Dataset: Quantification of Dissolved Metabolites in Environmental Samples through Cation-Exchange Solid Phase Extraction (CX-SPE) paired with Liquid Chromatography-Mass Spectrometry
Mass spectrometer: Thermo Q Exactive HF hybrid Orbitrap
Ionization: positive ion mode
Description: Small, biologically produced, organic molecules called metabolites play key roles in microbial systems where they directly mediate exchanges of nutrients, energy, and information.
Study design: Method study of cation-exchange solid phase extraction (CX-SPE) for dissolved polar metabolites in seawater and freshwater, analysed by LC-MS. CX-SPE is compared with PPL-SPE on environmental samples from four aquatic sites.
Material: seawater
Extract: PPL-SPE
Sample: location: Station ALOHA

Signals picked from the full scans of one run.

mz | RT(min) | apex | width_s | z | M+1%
97.040 | 0.09 | 2.1e5 | 4 | - | -
85.040 | 0.11 | 2.1e7 | 3 | - | -
93.022 | 0.11 | 1.9e6 | 26 | 1 | 2
68.050 | 0.11 | 1.4e6 | 4 | - | -
74.097 | 0.13 | 3.5e7 | 4 | 1 | 5
115.123 | 0.13 | 1.8e6 | 5 | - | -
99.092 | 0.13 | 1.8e6 | 5 | - | -
102.128 | 0.13 | 1.4e6 | 5 | - | -
100.113 | 0.13 | 8.9e5 | 13 | - | -
73.077 | 0.13 | 8.8e5 | 6 | - | -
70.066 | 0.13 | 5.8e5 | 8 | - | -
167.154 | 0.13 | 4.8e5 | 5 | - | -
67.042 | 0.13 | 1.6e5 | 7 | - | -
72.081 | 0.15 | 2.8e6 | 12 | 1 | 4
118.065 | 0.15 | 1.7e6 | 13 | - | -
149.023 | 0.15 | 1.2e6 | 19 | 1 | 8
338.342 | 0.15 | 1.1e6 | 8 | 1 | 24
382.130 | 0.15 | 8.9e5 | 7 | 1 | 9
231.116 | 0.15 | 7.2e5 | 8 | - | -
61.040 | 0.15 | 3.1e5 | 12 | - | -
73.040 | 0.15 | 3.0e5 | 18 | - | -
223.097 | 0.15 | 2.9e5 | 15 | 1 | 18
257.153 | 0.15 | 2.1e5 | 15 | - | -
270.148 | 0.16 | 1.3e6 | 74 | 1 | 9
177.055 | 0.16 | 4.5e5 | 19 | 1 | 12
95.019 | 0.18 | 5.9e5 | 26 | - | -
441.271 | 0.21 | 2.5e5 | 75 | 1 | 25
309.041 | 0.23 | 4.3e6 | 79 | 1 | 4
296.046 | 0.23 | 1.6e6 | 71 | 1 | 4
354.099 | 0.23 | 6.8e5 | 63 | - | -
269.035 | 0.23 | 2.1e5 | 64 | - | -
341.104 | 0.23 | 2.0e5 | 49 | - | -
444.380 | 0.23 | 1.8e5 | 89 | 1 | 32
128.954 | 0.24 | 3.4e5 | 76 | - | -
92.037 | 0.32 | 2.9e6 | 745 | - | -
118.087 | 0.34 | 2.8e5 | 48 | 1 | 8
62.982 | 0.37 | 1.7e5 | 79 | - | -
212.033 | 0.40 | 1.6e5 | 77 | - | -
272.970 | 0.59 | 2.3e5 | 88 | - | -
75.056 | 0.66 | 3.6e5 | 204 | - | -
91.030 | 0.71 | 3.6e5 | 250 | - | -
367.094 | 0.91 | 1.0e7 | 84 | 1 | 6
445.165 | 0.91 | 3.5e5 | 76 | - | -
340.083 | 0.91 | 2.6e5 | 83 | - | -
250.051 | 0.91 | 2.6e5 | 123 | - | -
429.016 | 0.91 | 1.7e5 | 81 | - | -
74.061 | 1.12 | 1.7e5 | 6 | - | -
100.076 | 1.13 | 2.8e5 | 16 | - | -
74.061 | 1.18 | 1.6e5 | 425 | - | -
118.087 | 1.23 | 2.0e5 | 16 | - | -
473.265 | 1.48 | 3.8e5 | 14 | 1 | 27
268.170 | 1.51 | 3.2e5 | 12 | 1 | 28
185.154 | 1.58 | 2.9e5 | 9 | - | -
158.154 | 1.63 | 4.5e5 | 10 | 1 | 12
309.227 | 1.63 | 4.3e5 | 12 | 1 | 15
167.107 | 1.66 | 2.0e5 | 10 | - | -
217.107 | 1.67 | 3.1e5 | 10 | - | -
153.091 | 1.67 | 3.0e5 | 9 | - | -
188.128 | 1.67 | 2.3e5 | 8 | - | -
171.102 | 1.67 | 2.2e5 | 8 | - | -
342.212 | 1.67 | 2.0e5 | 10 | - | -
211.133 | 1.67 | 1.7e5 | 12 | - | -
608.386 | 1.69 | 6.3e5 | 15 | 1 | 29
480.257 | 1.69 | 3.5e5 | 13 | - | -
436.231 | 1.69 | 3.3e5 | 11 | - | -
524.284 | 1.69 | 2.7e5 | 14 | 1 | 36
298.186 | 1.69 | 2.6e5 | 9 | - | -
402.270 | 1.69 | 2.4e5 | 11 | 1 | 19
115.076 | 1.69 | 1.5e5 | 8 | - | -
251.185 | 1.71 | 1.2e6 | 10 | 1 | 13
358.244 | 1.71 | 6.4e5 | 10 | 1 | 16
163.133 | 1.71 | 4.7e5 | 9 | - | -
228.196 | 1.71 | 2.1e5 | 124 | - | -
157.086 | 1.71 | 1.9e5 | 8 | - | -
174.113 | 1.71 | 1.7e5 | 7 | - | -
284.170 | 1.71 | 1.6e5 | 8 | - | -
237.133 | 1.72 | 2.9e5 | 8 | - | -
254.160 | 1.72 | 2.7e5 | 8 | - | -
416.249 | 1.72 | 1.9e5 | 10 | - | -
314.217 | 1.74 | 1.5e6 | 9 | 1 | 14
136.112 | 1.74 | 3.8e5 | 10 | - | -
392.205 | 1.74 | 3.7e5 | 10 | - | -
383.218 | 1.74 | 3.0e5 | 130 | - | -
297.191 | 1.74 | 2.5e5 | 10 | - | -
226.180 | 1.74 | 2.1e5 | 105 | - | -
520.333 | 1.75 | 5.5e6 | 13 | 1 | 23
564.359 | 1.75 | 2.7e6 | 13 | 1 | 26
270.191 | 1.75 | 2.0e6 | 7 | 1 | 12
253.165 | 1.75 | 1.5e6 | 7 | 1 | 11
194.154 | 1.75 | 4.1e5 | 12 | 1 | 12
87.045 | 1.75 | 4.0e5 | 7 | - | -
197.117 | 1.75 | 1.9e5 | 13 | - | -
510.268 | 1.75 | 1.7e5 | 12 | - | -
476.307 | 1.77 | 6.3e6 | 12 | 1 | 22
91.055 | 1.77 | 1.6e6 | 14 | 1 | 7
348.178 | 1.77 | 3.8e5 | 8 | - | -
73.065 | 1.77 | 3.3e5 | 9 | - | -
193.107 | 1.77 | 3.1e5 | 6 | - | -
372.222 | 1.77 | 2.5e5 | 8 | - | -
210.134 | 1.77 | 2.3e5 | 6 | - | -
